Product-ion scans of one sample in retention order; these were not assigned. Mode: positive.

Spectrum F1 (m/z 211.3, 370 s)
Strong (10-100%): 125.3; 151.3; 153.2; 155.5; 173.2; 183.3; 183.6; 191.2; 192.2; 193.0; 194.2. Weak (0-10%): 127.5; 132.8; 150.4; 164.4; 166.4; 167.6; 169.2; 171.3; 178.1; 187.3; 195.0.

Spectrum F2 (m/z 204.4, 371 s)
Strong (10-100%): 115.6; 161.5; 162.1; 173.2; 175.4; 175.9; 178.1; 180.2; 185.2; 185.4; 186.2; 187.1; 187.3; 188.1; 189.2. Weak (0-10%): 133.4; 149.4; 150.9; 163.0; 163.5; 177.2; 179.2.

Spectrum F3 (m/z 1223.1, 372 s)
Strong (10-100%): 878.1; 1040.1; 1222.9; 1223.2. Weak (0-10%): 716.0; 879.1; 1040.4; 1041.1.

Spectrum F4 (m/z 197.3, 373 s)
Strong (10-100%): 136.3; 138.5; 140.4; 141.5; 144.1; 152.4; 154.3; 155.3; 156.3; 158.2; 161.2; 169.4; 172.3; 173.4; 178.2; 179.2; 180.2; 181.2; 188.3; 190.0; 190.7. Weak (0-10%): 151.2.

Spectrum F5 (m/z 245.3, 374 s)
Strong (10-100%): 120.5; 177.3; 181.3; 196.3; 200.2; 203.1; 213.1; 216.2; 217.2; 217.4; 218.1; 224.8; 226.1; 227.1; 228.1; 229.1. Weak (0-10%): 131.3; 138.4; 198.0; 212.2; 226.4; 231.5.

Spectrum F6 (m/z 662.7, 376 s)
Strong (10-100%): 314.2; 461.3; 501.3; 626.4; 627.4; 644.4; 645.3. Weak (0-10%): 242.2; 296.2; 315.2; 318.2; 443.3; 519.3; 583.4; 601.4; 625.4; 626.7; 628.3; 643.4; 644.6; 645.6; 646.4.

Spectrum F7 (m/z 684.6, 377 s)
Strong (10-100%): 641.4; 641.6; 642.3. Weak (0-10%): 413.2; 485.3; 486.3; 569.3; 611.3; 642.6; 643.3.

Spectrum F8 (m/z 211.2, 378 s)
Strong (10-100%): 121.5; 125.5; 136.3; 138.5; 153.3; 167.3; 171.3; 173.1; 178.1; 182.3; 183.3; 184.1; 185.3; 191.1; 192.1; 193.2; 194.2; 195.3; 200.0; 205.6. Weak (0-10%): 150.4; 152.3.

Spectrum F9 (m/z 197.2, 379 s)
Strong (10-100%): 136.6; 141.4; 151.2; 152.5; 154.3; 157.4; 159.2; 161.4; 168.3; 169.4; 173.1; 174.1; 175.1; 178.2; 179.3; 180.3; 181.3; 183.1; 185.6; 191.3; 192.7; 195.3.

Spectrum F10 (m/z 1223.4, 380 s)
Strong (10-100%): 878.1; 1040.1; 1041.1; 1223.2. Weak (0-10%): 715.9; 858.2; 879.0.

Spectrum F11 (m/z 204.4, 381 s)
Strong (10-100%): 159.2; 164.3; 172.2; 173.2; 173.6; 180.1; 184.9; 185.3; 186.1; 187.1; 187.4; 188.0; 189.3; 191.0. Weak (0-10%): 111.8; 145.3; 149.3; 161.4; 163.1; 175.3; 196.5; 199.1.

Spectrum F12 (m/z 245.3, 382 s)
Strong (10-100%): 120.5; 181.3; 200.2; 203.1; 217.2; 226.1; 227.2; 228.2; 229.2. Weak (0-10%): 138.5; 168.4; 170.3; 202.3; 204.1; 211.2; 214.1; 216.5; 218.2; 218.8; 226.3; 230.3; 245.1.

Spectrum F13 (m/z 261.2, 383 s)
Strong (10-100%): 136.4; 155.3; 214.1; 215.2; 216.3; 219.2; 227.3; 230.1; 232.2; 233.2; 234.1; 242.1; 242.4; 243.1; 244.1; 245.1. Weak (0-10%): 147.3; 220.2; 235.2; 239.9; 247.5; 254.5.

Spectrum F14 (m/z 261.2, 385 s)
Strong (10-100%): 136.4; 216.2; 221.2; 222.1; 230.2; 231.1; 233.2; 234.2; 239.9; 242.1; 243.2; 244.1; 245.1. Weak (0-10%): 137.5; 147.3; 162.4; 202.0; 203.3; 217.2; 235.0; 243.4; 246.1.

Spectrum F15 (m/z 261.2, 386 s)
Strong (10-100%): 136.4; 147.3; 199.2; 215.3; 216.0; 217.2; 219.2; 229.1; 233.2; 242.1; 242.3; 243.1; 244.2; 245.1; 253.3. Weak (0-10%): 161.1; 221.1; 224.3; 234.2; 235.3; 238.8; 246.1.

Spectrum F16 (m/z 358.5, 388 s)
Strong (10-100%): 207.3; 283.2; 292.2; 292.7; 293.2; 308.2; 313.2; 313.7; 314.2; 321.7; 322.2; 322.7; 327.7; 339.1; 340.1; 349.5. Weak (0-10%): 307.7; 308.6; 314.7; 318.1; 323.2; 342.1.

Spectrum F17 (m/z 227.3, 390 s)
Strong (10-100%): 187.1; 209.3; 210.2. Weak (0-10%): 181.3; 182.3; 195.2; 200.1; 208.2; 209.7; 211.2; 212.1.

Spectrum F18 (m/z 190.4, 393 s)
Strong (10-100%): 171.2; 172.3; 173.1. Weak (0-10%): 145.3; 149.3; 158.3; 161.1; 173.5; 173.8; 174.3; 175.2.

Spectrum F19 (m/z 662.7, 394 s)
Strong (10-100%): 314.2; 461.3; 501.3; 626.4; 627.3; 644.4; 645.3. Weak (0-10%): 296.2; 315.2; 318.3; 349.2; 443.3; 462.2; 519.4; 583.4; 601.4; 602.4; 625.4; 627.6; 628.4; 643.5; 646.3.

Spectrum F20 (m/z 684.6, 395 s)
Strong (10-100%): 641.4; 641.7; 642.3. Weak (0-10%): 485.3; 486.2; 569.3; 611.3; 642.5; 643.3; 665.3.

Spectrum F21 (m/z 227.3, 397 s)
Strong (10-100%): 209.2; 210.2; 211.2. Weak (0-10%): 181.2; 185.2; 186.0; 187.1; 187.4; 194.2; 195.2; 208.2.

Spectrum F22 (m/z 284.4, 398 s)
Strong (10-100%): 130.5; 132.4; 153.3; 170.2; 177.2; 185.3; 207.2; 211.2; 215.4; 226.0; 237.2; 240.0; 242.0; 243.2; 247.2; 260.0; 261.0; 265.2; 265.4; 266.3; 267.1; 268.1.

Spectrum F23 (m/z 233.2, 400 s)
Strong (10-100%): 142.3; 179.1; 186.2; 188.2; 189.2; 190.2; 191.3; 192.2; 193.1; 204.2; 206.2; 211.2; 213.2; 213.6; 214.2; 215.3; 215.5; 216.2; 217.1; 219.1; 224.3; 233.0.

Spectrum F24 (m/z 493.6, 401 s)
Strong (10-100%): 314.2; 457.3; 458.3; 475.3; 476.3. Weak (0-10%): 242.2; 283.1; 284.2; 292.2; 296.2; 355.1; 398.0; 404.1; 448.1; 457.6; 459.2; 460.0; 474.1; 475.6; 476.9; 477.3; 478.1.

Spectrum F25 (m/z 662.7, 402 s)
Strong (10-100%): 314.2; 461.3; 626.4; 627.4; 643.4; 644.4; 645.3. Weak (0-10%): 296.2; 315.2; 318.2; 349.2; 443.2; 462.3; 501.3; 502.3; 519.3; 583.3; 601.4; 625.4; 628.4; 644.6; 646.3.

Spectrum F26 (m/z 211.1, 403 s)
Strong (10-100%): 125.4; 138.4; 149.3; 153.3; 155.5; 166.3; 173.2; 181.3; 183.3; 188.8; 191.1; 192.2; 193.1; 194.2; 201.9. Weak (0-10%): 126.5; 151.5; 187.2; 193.6; 195.3; 198.4; 207.3.

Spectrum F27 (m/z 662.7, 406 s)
Strong (10-100%): 314.2; 461.3; 501.3; 626.4; 627.4; 644.4; 645.3. Weak (0-10%): 296.3; 315.3; 318.2; 443.2; 519.3; 572.2; 583.3; 601.3; 625.4; 626.6; 628.4; 643.4; 644.7; 645.6; 646.3.

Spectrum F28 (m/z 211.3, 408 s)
Strong (10-100%): 125.4; 153.4; 155.3; 168.4; 171.3; 183.3; 192.2; 193.3; 194.2. Weak (0-10%): 127.3; 141.0; 151.5; 157.3; 164.3; 166.3; 169.1; 173.1; 175.3; 178.2; 179.2; 191.2; 195.3.

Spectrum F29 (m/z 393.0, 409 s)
Strong (10-100%): 190.2; 204.2; 333.1; 359.2; 360.2; 377.2. Weak (0-10%): 126.4; 149.3; 186.3; 191.1; 205.3; 279.3; 283.2; 334.1; 346.1; 348.1; 361.0; 373.2; 374.1; 375.1; 376.2; 378.1.

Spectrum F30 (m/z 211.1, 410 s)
Strong (10-100%): 125.5; 153.3; 153.5; 166.4; 171.3; 173.2; 181.3; 183.4; 191.2; 192.2; 193.3; 194.2; 195.1. Weak (0-10%): 138.4; 147.4; 151.6; 155.4; 168.2; 176.3; 182.1; 184.6; 204.0.

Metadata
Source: Actinobacteria
Instrument: amaZon ETD
Preparation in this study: 1 L cultures in IPS-2 medium extracted with EtOAc or BuOH; 100 ug analysed by LC-MS/MS on amaZon ETD ion trap.
Strain: CNQ027
Method: amaZon ETD ion trap
Extract: ethyl acetate
Medium: IPS-2
Title: actinomycete CNQ796, CNQ027, CNP993, CNP994, CNT335, CNX449, CNX657 extracts
